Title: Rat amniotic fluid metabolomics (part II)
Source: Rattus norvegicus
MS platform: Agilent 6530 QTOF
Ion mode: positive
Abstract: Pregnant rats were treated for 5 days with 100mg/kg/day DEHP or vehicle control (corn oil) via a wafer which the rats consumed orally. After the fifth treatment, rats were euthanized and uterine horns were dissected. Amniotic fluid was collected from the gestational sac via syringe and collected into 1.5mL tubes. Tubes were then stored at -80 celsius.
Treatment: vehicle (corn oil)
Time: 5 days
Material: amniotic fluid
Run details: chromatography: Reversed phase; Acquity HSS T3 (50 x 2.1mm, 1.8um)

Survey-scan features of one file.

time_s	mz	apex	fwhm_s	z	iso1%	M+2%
1384	346.307	3.3e3	3	-	-	-
1384	705.511	2.5e3	3	-	-	-
1384	383.242	2.2e3	2	-	-	-
1384	221.147	2.2e3	5	-	-	-
1384	381.225	1.1e4	3	-	-	-
1384	311.236	7.9e3	3	-	-	-
1384	364.253	3.4e3	5	-	-	-
1384	256.089	2.6e3	2	-	-	-
1384	324.325	2.4e3	4	-	-	-
1384	128.981	2.0e3	12	-	-	-
1385	803.542	9.9e3	3	-	-	-
1385	74.096	7.0e3	3	-	-	-
1385	386.249	5.4e3	2	2	46	-
1385	256.145	4.7e3	3	-	-	-
1385	464.369	4.6e3	4	-	-	-
1385	493.212	3.9e3	3	-	-	-
1385	617.461	3.7e3	5	-	-	-
1385	199.125	3.6e3	3	-	-	-
1385	483.345	3.4e3	4	-	-	-
1385	573.433	3.4e3	3	-	-	-
1385	71.086	3.0e3	4	-	-	-
1385	422.324	2.7e3	2	-	-	-
1385	149.019	1.9e3	5	-	-	-
1385	465.373	4.1e3	4	-	-	-
1385	441.352	4.0e3	2	-	-	-
1385	529.405	3.6e3	3	-	-	-
1385	475.245	3.6e3	3	-	-	-
1385	57.070	2.9e3	4	-	-	-
1385	495.368	1.9e3	3	-	-	-
1386	733.541	2.2e3	14	1	57	-
1387	497.365	8.0e3	2	2	66	-
1387	637.452	5.5e3	3	1	51	-
1387	231.089	5.5e3	3	-	-	-
1387	235.168	4.6e3	4	-	-	-
1387	340.232	3.2e3	4	-	-	-
1387	179.731	3.0e3	3	-	-	-
1387	221.150	2.7e3	4	-	-	-
1387	211.933	2.3e3	23	-	-	-
1387	357.228	2.2e3	3	-	-	-
1387	137.131	1.9e3	2	-	-	-
1387	359.763	1.9e3	3	-	-	-
1387	181.110	6.6e3	3	-	-	-
1387	403.219	5.6e3	3	-	-	-
1387	244.088	4.5e3	3	2	26	-
1388	229.944	2.2e3	19	-	-	-
1389	314.237	1.1e4	2	2	43	-
1389	169.105	3.3e3	3	-	-	-
1389	373.244	3.2e3	4	-	-	-
1389	469.357	2.0e3	7	-	-	-
1389	168.108	2.0e3	3	-	-	-
1390	309.747	2.7e3	2	-	-	-
1390	203.143	6.5e3	4	2	30	-
1390	380.296	2.8e3	3	-	-	-
1390	343.741	2.5e3	3	-	-	-
1390	122.977	2.3e3	30	-	-	-
1391	369.233	1.1e4	4	1	24	-
1391	629.481	1.0e4	2	1	44	-
1391	427.252	9.0e3	4	1	30	-
1391	312.324	8.6e3	4	1	25	-
1391	930.733	8.0e3	3	1	47	-
1391	391.215	6.8e3	4	-	-	-
1391	691.458	6.8e3	3	1	43	-
1391	465.370	6.5e3	4	1	34	-
1391	453.334	6.2e3	23	-	-	-
1391	647.455	5.5e3	3	1	43	53
1391	421.255	5.4e3	3	-	-	-
1391	304.258	4.7e3	5	-	-	-
1391	444.254	4.7e3	4	1	43	-
1391	355.253	4.5e3	3	-	-	-
1391	162.117	4.3e3	5	2	23	-
1391	380.224	4.3e3	4	-	-	-
1391	381.199	3.5e3	2	-	-	-
1391	368.246	2.9e3	6	-	-	-
1391	971.809	2.7e3	3	1	75	-
1391	448.274	2.7e3	3	-	-	-
1391	411.246	2.6e3	3	-	-	-
1391	688.535	2.2e3	4	-	-	-
1391	386.227	2.1e3	3	-	-	-
1391	420.248	2.0e3	2	-	-	-
1391	440.185	2.0e3	2	-	-	-
1391	397.234	1.9e3	3	-	-	-
1391	567.418	1.9e3	4	-	-	-
1391	367.313	8.1e3	3	1	21	-
1391	390.333	4.7e3	3	-	-	-
1391	434.211	4.6e3	3	-	-	-
1391	211.607	4.1e3	5	2	32	-
1391	501.387	2.6e3	7	-	-	-
1391	409.239	2.4e3	4	-	-	-
1391	440.279	2.4e3	3	-	-	-
1391	351.263	2.0e3	5	-	-	-
1392	853.725	1.0e4	6	1	61	-
1392	877.726	8.8e3	5	1	59	-
1392	879.738	5.4e3	6	1	48	-
1392	224.606	2.9e3	4	-	-	-
1392	927.743	2.3e3	6	1	75	-
1393	678.530	9.3e3	2	-	-	-
1393	342.123	3.5e3	3	-	-	-
1393	607.252	1.2e4	4	1	40	-
1393	660.559	8.4e3	3	1	50	-
1393	680.526	4.2e3	4	-	-	-
1393	285.124	3.8e3	4	-	-	-
1393	583.756	3.7e3	3	-	-	-
1393	321.121	3.0e3	3	-	-	-
1393	306.098	2.4e3	4	-	-	-
1393	728.698	2.3e3	2	-	-	-
1394	667.274	1.1e4	4	1	41	18
1394	581.240	1.1e4	3	1	50	-
1394	603.223	1.0e4	3	1	39	-
1394	605.237	9.7e3	4	1	37	-
1394	707.329	5.9e3	3	1	48	-
1394	997.894	5.6e3	3	1	77	-
1394	299.140	5.4e3	3	-	-	-
1394	413.169	4.4e3	4	-	-	-
1394	315.135	3.8e3	3	-	-	-
1394	643.432	3.7e3	3	-	-	-
1394	659.275	3.2e3	3	1	44	-
1394	867.369	3.2e3	3	1	55	-
1394	631.274	2.9e3	3	-	-	-
1394	510.789	2.5e3	3	-	-	-
1394	351.132	2.1e3	3	-	-	-
1394	681.684	9.7e3	3	1	45	16
1394	344.351	9.5e3	4	-	-	-
1394	694.645	8.5e3	3	2	105	-
1394	412.266	7.1e3	4	-	-	-
1394	749.597	7.0e3	3	1	58	-
1394	721.308	4.8e3	3	1	46	-
1394	731.594	4.4e3	3	1	50	64
1394	240.628	4.3e3	4	-	-	-
1394	511.297	4.1e3	3	1	35	-
1394	465.294	3.8e3	5	-	-	-
1394	960.547	3.7e3	3	1	79	-
1394	490.282	3.2e3	4	-	-	-
1394	190.645	3.1e3	4	-	-	-
1394	438.269	2.8e3	4	-	-	-
1394	534.966	2.7e3	2	2	75	-
1394	418.281	2.5e3	3	-	-	-
1394	526.248	2.4e3	2	-	-	-
1394	406.315	2.4e3	5	-	-	-
1394	679.954	2.1e3	2	-	-	-
1394	958.532	2.0e3	2	-	-	-
1394	466.297	1.9e3	3	-	-	-
1395	777.600	1.1e4	3	-	-	-
1395	779.601	5.9e3	2	1	45	30
1395	724.590	4.8e3	4	1	65	33
1395	767.570	4.5e3	4	1	67	89
1395	603.363	3.5e3	3	-	-	-
1395	253.626	3.2e3	5	-	-	-
1395	435.278	3.1e3	4	-	-	-
1395	770.585	3.1e3	4	1	77	35
1395	552.252	2.8e3	4	-	-	-
1395	802.624	2.8e3	3	1	66	34
1395	428.310	2.3e3	3	-	-	-
1395	321.311	1.9e3	2	-	-	-
1395	442.265	5.9e3	3	1	35	23
1395	399.257	4.6e3	5	-	-	-
1395	419.286	4.3e3	5	-	-	-
1395	398.259	2.7e3	3	-	-	-
1395	407.315	2.4e3	6	-	-	-
1395	420.287	2.3e3	5	-	-	-
1396	376.301	6.4e3	6	1	39	-
1396	200.133	2.9e3	16	-	-	-
1396	414.264	2.8e3	5	-	-	-
1396	400.258	2.2e3	4	-	-	-
1396	409.314	2.1e3	4	-	-	-
1396	401.338	2.4e3	2	-	-	-
1396	351.260	2.0e3	4	-	-	-
1396	168.015	1.9e3	36	-	-	-
1397	185.111	5.8e3	9	-	-	-
1397	97.972	1.9e3	6	-	-	-
1397	383.238	2.3e3	3	-	-	-
1398	322.278	2.3e3	4	-	-	-
1399	642.422	4.2e3	3	2	70	-
1399	664.438	3.0e3	3	2	83	-
1399	473.351	2.0e3	11	-	-	-
1399	620.411	4.9e3	4	2	75	-
1399	295.196	3.7e3	22	-	-	-
1399	323.775	2.1e3	3	-	-	-
1400	196.136	1.1e4	3	2	28	-
1400	290.237	1.1e4	3	-	-	-
1400	598.396	6.5e3	4	2	61	-
1400	319.199	4.6e3	9	-	-	-
1400	310.751	4.4e3	2	-	-	-
1400	271.264	3.0e3	3	-	-	-
1400	293.239	2.8e3	2	-	-	-
1400	606.447	2.2e3	2	-	-	-
1400	599.415	2.0e3	2	-	-	-
1400	589.447	1.9e3	2	-	-	-
1400	220.648	4.9e3	16	-	-	-
1401	554.372	8.9e3	3	2	55	-
1401	576.385	7.0e3	3	2	66	-
1401	411.322	3.3e3	3	-	-	-
1401	117.956	2.2e3	17	-	-	-
1401	607.373	2.1e3	2	2	82	-
1401	532.361	8.5e3	3	2	57	-
1401	221.147	2.5e3	15	-	-	-
1401	211.934	2.3e3	25	-	-	-
1401	585.855	2.0e3	3	-	-	-
1402	321.278	1.1e4	3	1	29	-
1402	510.346	7.6e3	4	2	59	-
1402	541.336	3.7e3	3	2	55	-
1402	423.342	2.8e3	2	-	-	-
1402	386.340	2.6e3	4	-	-	-
1402	200.632	2.1e3	7	-	-	-
1402	488.334	7.0e3	3	2	54	-
1402	519.321	3.9e3	2	2	60	-
1402	423.255	3.5e3	6	-	-	-
1402	304.261	3.1e3	31	-	-	-
1402	309.211	2.6e3	7	-	-	-
1402	229.944	2.4e3	20	-	-	-
1402	133.972	2.0e3	26	-	-	-
1402	425.257	2.0e3	9	-	-	-
1402	97.969	1.9e3	10	-	-	-
1403	205.125	3.3e3	3	-	-	-
1403	395.309	3.0e3	4	-	-	-
1403	100.962	2.8e3	34	-	-	-
1403	394.279	2.2e3	4	-	-	-
1403	465.372	8.7e3	3	-	-	-
1403	144.976	5.3e3	77	-	-	-
1403	466.343	4.8e3	2	-	-	-
1403	687.550	3.9e3	29	1	63	-
1403	146.958	3.4e3	46	-	-	-
1403	497.312	2.5e3	2	-	-	-
1403	466.822	2.4e3	3	-	-	-
1403	464.373	2.4e3	5	-	-	-
1403	158.998	2.4e3	7	-	-	-
1403	337.238	2.1e3	6	-	-	-
1403	597.395	2.1e3	6	-	-	-
1403	475.292	2.1e3	3	-	-	-
1404	127.957	7.9e3	7	-	-	-
1404	127.982	5.6e3	7	-	-	-
1404	336.223	3.2e3	45	-	-	-
1404	395.224	2.9e3	19	-	-	-
1404	391.365	2.5e3	2	-	-	-
1404	272.945	2.2e3	2	-	-	-
1404	419.311	2.1e3	6	-	-	-
1404	168.015	1.9e3	3	-	-	-
1404	390.370	7.3e3	3	-	-	-
1404	185.111	6.2e3	3	-	-	-
1404	368.389	4.2e3	3	-	-	-
1404	571.401	3.4e3	4	1	38	-
1404	422.302	2.9e3	4	-	-	-
1404	423.330	2.6e3	9	-	-	-
1404	821.596	2.4e3	3	-	-	-
1405	155.003	3.6e3	44	-	-	-
1405	128.980	2.1e3	9	-	-	-
1405	255.945	2.1e3	21	-	-	-
1405	316.252	7.1e3	4	2	49	-
1405	365.258	2.2e3	15	-	-	-
1406	611.409	7.4e3	4	1	38	-
1406	374.339	5.0e3	3	-	-	-
1406	501.359	3.5e3	3	-	-	-
1406	733.546	3.5e3	5	1	56	-
1406	319.255	2.8e3	3	-	-	-
1406	352.356	1.9e3	3	-	-	-
1406	689.533	2.4e3	5	-	-	-
1406	191.022	2.0e3	19	-	-	-
1407	370.352	3.4e3	4	-	-	-
1407	309.210	2.8e3	37	-	-	-
1407	347.295	7.7e3	3	-	-	-
1407	601.466	2.7e3	3	-	-	-
1407	645.496	2.2e3	4	-	-	-
1408	473.360	5.8e3	4	1	29	-
1408	557.440	2.5e3	3	-	-	-
1408	178.953	2.3e3	6	-	-	-
1409	74.097	2.9e3	29	-	-	-
1409	513.412	2.8e3	3	-	-	-
1410	633.357	1.0e4	3	2	60	-
1410	167.063	5.7e3	4	-	-	-
1410	879.738	4.5e3	40	-	-	-
1410	442.473	3.9e3	3	-	-	-
1410	470.504	2.6e3	2	-	-	-
1410	381.333	2.5e3	2	-	-	-
1410	425.360	2.3e3	3	-	-	-
1411	877.727	8.4e3	40	-	-	-
1411	98.962	6.3e3	105	-	-	-
1411	421.332	2.9e3	7	-	-	-
1411	739.541	2.1e3	3	-	-	-
1411	479.376	2.0e3	7	-	-	-
1412	378.254	9.1e3	5	2	44	-
1412	139.987	5.6e3	104	-	-	-
1412	717.556	5.1e3	4	1	57	-
1412	445.369	2.9e3	3	-	-	-
1412	323.229	2.8e3	26	-	-	-
1412	455.323	3.7e3	9	1	31	-
1412	271.680	2.0e3	3	-	-	-
1413	127.981	6.4e3	4	-	-	-
1414	319.201	3.0e3	19	-	-	-
1414	255.943	2.1e3	17	-	-	-
1414	157.084	2.0e3	39	-	-	-
1414	181.124	2.0e3	5	-	-	-
1415	210.169	6.5e3	3	2	31	-
1415	701.690	5.4e3	2	1	50	-
1415	182.971	5.0e3	23	1	17	-
1415	424.313	4.9e3	4	-	-	-
1415	189.654	4.6e3	4	-	-	-
1415	531.816	4.9e3	3	2	65	-
1415	191.021	2.2e3	33	-	-	-
1415	318.940	2.0e3	12	-	-	-
1415	117.961	2.0e3	9	-	-	-
1416	351.256	2.8e3	5	1	34	-
1416	675.544	8.6e3	4	1	45	14
1416	133.930	6.8e3	80	-	-	-
1416	697.530	3.7e3	4	-	-	-
1416	304.943	2.4e3	12	-	-	-
1416	399.225	2.4e3	4	-	-	-
1416	905.759	2.1e3	32	-	-	-
1417	601.528	4.1e3	3	1	43	-
1417	214.984	2.9e3	32	-	-	-
1417	286.930	2.0e3	12	-	-	-
1418	206.132	5.1e3	3	-	-	-
1418	373.311	2.6e3	3	-	-	-
1418	394.253	2.0e3	5	-	-	-
1418	202.664	6.0e3	3	2	30	-
1418	450.329	3.2e3	3	-	-	-
1418	437.361	3.2e3	5	-	-	-
1418	223.175	3.0e3	3	-	-	-
1418	422.295	2.6e3	6	-	-	-
1418	404.332	2.2e3	3	-	-	-
1419	173.961	5.2e3	72	-	-	-
1419	411.429	3.2e3	4	1	37	-
1419	393.751	2.4e3	6	-	-	-
1419	157.082	1.9e3	7	-	-	-
1420	358.731	8.1e3	4	2	36	-
1420	678.506	5.3e3	4	1	45	-
1420	700.493	3.4e3	5	-	-	-
1420	272.945	2.8e3	27	-	-	-
1420	688.547	2.0e3	19	-	-	-
1421	611.406	6.2e3	4	1	43	-
1421	167.068	5.6e3	11	-	-	-
1421	161.971	2.9e3	28	-	-	-
1421	127.982	6.2e3	8	-	-	-
1421	878.729	5.3e3	40	-	-	-
1421	385.308	3.2e3	3	-	-	-
1421	318.945	2.5e3	12	-	-	-
1421	286.929	1.9e3	8	-	-	-
1422	379.247	4.7e3	4	-	-	-
1422	158.995	2.6e3	36	-	-	-
1422	178.950	2.2e3	57	-	-	-
1422	884.752	2.0e3	6	-	-	-
1422	174.957	1.1e4	75	-	-	-
1422	884.609	4.5e3	3	1	54	-
1422	450.791	4.3e3	3	-	-	-
1422	412.233	3.4e3	5	2	69	-
1422	785.511	3.0e3	4	1	58	-
1422	103.963	2.2e3	85	-	-	-
1423	380.243	2.9e3	3	-	-	-
1423	418.763	2.6e3	5	2	53	-
1423	379.744	2.3e3	4	-	-	-
1423	880.741	2.3e3	40	-	-	-
1423	128.978	2.1e3	20	-	-	-
1423	151.036	2.0e3	36	-	-	-
1424	146.958	3.5e3	47	-	-	-
1424	930.760	3.0e3	40	-	-	-
1424	170.992	2.1e3	12	-	-	-
1425	323.224	2.4e3	10	-	-	-
1425	202.997	2.2e3	25	-	-	-
1425	406.758	2.0e3	5	-	-	-
1425	135.927	4.8e3	75	-	-	-
1426	371.739	7.8e3	5	2	53	-
1426	187.984	4.3e3	104	-	-	-
1426	305.015	2.5e3	5	-	-	-
1426	929.754	6.0e3	39	-	-	-
1426	229.944	2.5e3	71	-	-	-
1427	704.525	5.3e3	6	1	46	18
1427	726.506	4.3e3	5	-	-	-
1427	295.194	3.2e3	13	-	-	-
1427	727.538	3.0e3	4	-	-	-
1428	176.953	8.3e3	75	-	-	-
1428	449.365	3.7e3	6	-	-	-
1428	255.946	2.0e3	4	-	-	-
1428	741.554	3.2e3	4	1	50	-
1428	408.756	2.2e3	3	-	-	-
1429	127.979	6.5e3	10	-	-	-
1429	364.255	5.1e3	6	2	45	-
1429	418.403	4.2e3	4	-	-	-
1429	395.223	2.9e3	10	-	-	-
1429	492.438	2.7e3	3	-	-	-
1429	421.241	2.4e3	3	-	-	-
1429	719.570	1.1e4	4	1	47	15
1429	263.682	8.9e3	3	2	30	-
1429	243.168	5.9e3	3	2	34	-
1429	689.559	4.6e3	4	1	50	-
1429	531.336	4.5e3	4	-	-	-
1429	392.310	2.8e3	3	-	-	-
1429	396.419	2.8e3	4	-	-	-
1429	485.346	2.2e3	4	1	35	-
1429	319.198	2.0e3	4	-	-	-
1430	169.124	8.4e3	3	2	26	-
1430	318.267	3.2e3	2	-	-	-
1430	234.162	1.9e3	3	-	-	-
1430	210.150	4.7e3	4	-	-	-
1430	425.340	2.0e3	4	-	-	-
1431	754.539	6.3e3	5	1	55	-
1431	727.567	3.0e3	6	-	-	-
1431	396.747	6.7e3	4	2	51	-
1431	569.385	4.5e3	3	1	32	-
1431	397.241	3.5e3	7	-	-	-
1431	502.215	3.1e3	19	-	-	-
1431	304.263	2.6e3	13	-	-	-
1432	647.372	3.0e3	5	2	69	-
